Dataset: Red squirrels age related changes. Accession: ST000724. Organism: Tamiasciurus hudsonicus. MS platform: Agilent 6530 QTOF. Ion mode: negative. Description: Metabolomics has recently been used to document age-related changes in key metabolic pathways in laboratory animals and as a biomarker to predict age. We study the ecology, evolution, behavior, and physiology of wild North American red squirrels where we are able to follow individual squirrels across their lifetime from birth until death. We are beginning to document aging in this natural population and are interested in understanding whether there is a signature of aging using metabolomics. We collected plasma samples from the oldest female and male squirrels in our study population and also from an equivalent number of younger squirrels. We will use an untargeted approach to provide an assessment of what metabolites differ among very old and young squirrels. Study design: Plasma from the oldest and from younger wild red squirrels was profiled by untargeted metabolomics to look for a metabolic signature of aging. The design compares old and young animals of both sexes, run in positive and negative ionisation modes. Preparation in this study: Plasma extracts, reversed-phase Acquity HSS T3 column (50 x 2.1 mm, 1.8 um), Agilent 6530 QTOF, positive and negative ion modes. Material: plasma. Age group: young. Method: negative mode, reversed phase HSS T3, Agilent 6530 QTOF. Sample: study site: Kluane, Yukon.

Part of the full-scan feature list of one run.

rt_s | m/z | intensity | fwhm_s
81 | 185.007 | 3.6e3 | 8
81 | 385.101 | 3.4e3 | 6
81 | 306.055 | 3.3e3 | 10
81 | 342.056 | 2.8e3 | 6
81 | 361.090 | 5.8e3 | 6
81 | 136.991 | 5.0e3 | 7
81 | 285.062 | 3.5e3 | 6
81 | 407.083 | 2.5e3 | 6
81 | 207.049 | 1.7e3 | 7
82 | 306.982 | 1.9e3 | 5
82 | 470.129 | 1.7e3 | 7
82 | 230.998 | 1.5e3 | 5
82 | 134.866 | 1.5e3 | 29
82 | 328.962 | 1.3e3 | 3
83 | 341.030 | 5.5e3 | 5
83 | 213.887 | 1.3e3 | 4
83 | 333.093 | 3.6e3 | 6
83 | 511.143 | 1.8e3 | 6
84 | 260.025 | 2.6e3 | 6
84 | 219.076 | 1.6e3 | 5
85 | 255.063 | 1.6e3 | 3
85 | 113.021 | 3.1e3 | 17
85 | 347.109 | 2.9e3 | 3
85 | 274.086 | 2.2e3 | 6
86 | 394.105 | 1.5e3 | 10
87 | 147.029 | 5.5e3 | 6
87 | 257.819 | 2.7e3 | 9
87 | 208.973 | 1.8e3 | 7
87 | 141.012 | 1.3e3 | 8
88 | 130.051 | 8.0e3 | 10
88 | 283.103 | 5.7e3 | 10
88 | 197.807 | 5.0e3 | 25
88 | 142.051 | 3.2e3 | 5
88 | 202.072 | 2.4e3 | 7
88 | 197.022 | 1.4e3 | 7
88 | 227.074 | 1.4e3 | 3
88 | 255.823 | 3.0e3 | 9
88 | 199.804 | 2.5e3 | 27
88 | 297.058 | 1.9e3 | 9
89 | 393.103 | 6.9e3 | 11
89 | 265.042 | 1.6e3 | 7
89 | 228.053 | 1.9e3 | 6
89 | 199.027 | 1.6e3 | 17
90 | 139.016 | 2.5e3 | 10
90 | 293.057 | 1.8e3 | 5
90 | 145.058 | 3.8e3 | 6
90 | 312.109 | 3.3e3 | 5
90 | 231.050 | 2.6e3 | 10
90 | 257.078 | 2.0e3 | 4
91 | 240.062 | 1.5e3 | 10
91 | 255.066 | 1.3e3 | 3
91 | 164.836 | 4.8e3 | 22
91 | 418.141 | 1.5e3 | 6
91 | 116.071 | 1.3e3 | 18
92 | 256.115 | 6.6e3 | 10
92 | 292.926 | 3.9e3 | 15
92 | 389.185 | 3.7e3 | 7
92 | 191.022 | 3.2e3 | 16
92 | 245.057 | 1.6e3 | 5
92 | 318.079 | 1.6e3 | 5
92 | 383.108 | 1.6e3 | 12
92 | 265.989 | 1.4e3 | 10
92 | 133.013 | 1.4e3 | 14
92 | 333.054 | 1.3e3 | 9
92 | 324.103 | 1.3e3 | 12
92 | 162.996 | 3.1e3 | 12
92 | 306.053 | 2.2e3 | 9
92 | 253.090 | 1.5e3 | 16
92 | 303.208 | 1.3e3 | 7
93 | 73.030 | 7.1e3 | 5
93 | 204.087 | 3.6e3 | 11
93 | 163.058 | 2.6e3 | 11
93 | 216.043 | 1.7e3 | 7
93 | 291.037 | 1.6e3 | 10
94 | 239.019 | 2.2e3 | 8
94 | 254.952 | 1.6e3 | 11
94 | 359.099 | 2.7e3 | 5
94 | 227.071 | 1.3e3 | 6
95 | 174.077 | 3.4e3 | 9
95 | 172.059 | 2.8e3 | 9
95 | 319.065 | 1.2e3 | 10
96 | 133.050 | 6.2e3 | 7
96 | 250.037 | 2.5e3 | 11
96 | 177.075 | 1.7e3 | 13
96 | 188.047 | 3.4e3 | 10
96 | 420.149 | 1.7e3 | 12
96 | 264.048 | 1.6e3 | 9
96 | 361.107 | 1.5e3 | 10
96 | 303.204 | 1.3e3 | 6
97 | 217.031 | 7.5e3 | 11
97 | 283.160 | 3.9e3 | 6
97 | 257.957 | 2.9e3 | 12
97 | 310.149 | 2.2e3 | 10
97 | 157.015 | 2.0e3 | 8
97 | 462.239 | 1.8e3 | 5
97 | 199.074 | 1.5e3 | 7
97 | 351.147 | 1.5e3 | 5
97 | 177.039 | 1.4e3 | 8
97 | 351.076 | 1.4e3 | 11
97 | 304.057 | 5.8e3 | 15
97 | 265.044 | 4.0e3 | 12
97 | 159.030 | 2.5e3 | 10
97 | 266.056 | 2.0e3 | 5
97 | 173.046 | 1.5e3 | 8
97 | 157.045 | 1.5e3 | 5
97 | 547.329 | 1.5e3 | 8
98 | 255.960 | 4.6e3 | 11
98 | 145.053 | 3.1e3 | 10
98 | 226.074 | 2.0e3 | 10
98 | 254.954 | 1.5e3 | 4
98 | 260.043 | 1.4e3 | 5
98 | 351.151 | 1.3e3 | 4
98 | 242.094 | 1.3e3 | 6
98 | 165.037 | 2.8e3 | 9
98 | 218.064 | 1.7e3 | 6
98 | 260.047 | 1.3e3 | 4
103 | 197.050 | 3.2e3 | 6
103 | 128.054 | 3.0e3 | 11
103 | 255.822 | 5.2e3 | 47
103 | 195.810 | 4.3e3 | 26
103 | 259.816 | 1.8e3 | 45
103 | 227.066 | 1.4e3 | 5
104 | 187.026 | 1.5e3 | 18
104 | 257.819 | 5.0e3 | 12
104 | 273.072 | 3.3e3 | 7
105 | 229.902 | 1.8e3 | 7
107 | 227.904 | 3.0e3 | 9
109 | 475.168 | 1.9e3 | 5
110 | 219.077 | 4.3e3 | 10
110 | 221.071 | 1.7e3 | 10
110 | 487.157 | 1.4e3 | 7
111 | 292.140 | 2.2e3 | 13
111 | 403.048 | 3.0e3 | 11
111 | 160.053 | 2.1e3 | 5
112 | 203.056 | 5.2e3 | 5
112 | 379.086 | 3.3e3 | 16
112 | 677.087 | 2.4e3 | 8
112 | 268.220 | 1.7e3 | 7
112 | 318.062 | 1.3e3 | 5
112 | 593.113 | 6.5e3 | 5
112 | 282.084 | 6.2e3 | 7
112 | 550.166 | 5.0e3 | 4
112 | 847.199 | 3.9e3 | 4
112 | 655.103 | 3.2e3 | 5
112 | 427.916 | 2.9e3 | 7
112 | 625.121 | 2.5e3 | 6
112 | 586.142 | 2.2e3 | 5
112 | 397.032 | 2.1e3 | 8
112 | 391.938 | 2.0e3 | 7
112 | 803.233 | 1.7e3 | 3
113 | 825.217 | 7.3e3 | 3
113 | 357.102 | 5.4e3 | 8
113 | 615.094 | 3.8e3 | 7
113 | 571.131 | 3.5e3 | 4
113 | 135.031 | 3.1e3 | 7
113 | 572.142 | 1.8e3 | 5
113 | 573.129 | 1.6e3 | 5
113 | 410.131 | 1.6e3 | 5
113 | 619.107 | 1.4e3 | 4
113 | 393.018 | 1.5e3 | 20
114 | 129.019 | 3.2e3 | 14
114 | 197.055 | 2.2e3 | 6
116 | 146.981 | 1.7e3 | 27
116 | 215.884 | 1.4e3 | 10
117 | 197.807 | 3.2e3 | 20
117 | 195.811 | 2.7e3 | 20
117 | 199.805 | 1.4e3 | 22
117 | 180.972 | 1.4e3 | 37
117 | 319.067 | 1.3e3 | 5
119 | 213.889 | 1.8e3 | 26
120 | 210.040 | 1.3e3 | 8
121 | 160.061 | 2.0e3 | 5
121 | 207.051 | 1.9e3 | 10
124 | 157.012 | 2.5e3 | 36
126 | 365.019 | 3.1e3 | 10
126 | 157.048 | 2.6e3 | 12
127 | 203.055 | 5.9e3 | 6
127 | 131.035 | 5.2e3 | 9
127 | 207.836 | 1.8e3 | 36
128 | 213.038 | 2.9e3 | 13
128 | 251.078 | 1.9e3 | 6
128 | 271.914 | 1.6e3 | 7
128 | 87.009 | 3.9e3 | 5
128 | 269.915 | 2.1e3 | 13
128 | 203.009 | 2.0e3 | 7
128 | 178.977 | 1.6e3 | 38
129 | 127.040 | 2.6e3 | 7
129 | 313.065 | 1.5e3 | 4
129 | 213.888 | 1.4e3 | 7
131 | 205.839 | 2.1e3 | 35
131 | 190.927 | 1.7e3 | 35
131 | 147.065 | 3.1e3 | 11
132 | 210.038 | 1.7e3 | 3
134 | 275.065 | 1.7e3 | 7
134 | 207.074 | 5.3e3 | 8
134 | 190.051 | 2.2e3 | 10
136 | 71.051 | 1.3e3 | 11
138 | 183.027 | 5.9e3 | 12
138 | 117.054 | 4.7e3 | 8
138 | 167.047 | 4.5e3 | 12
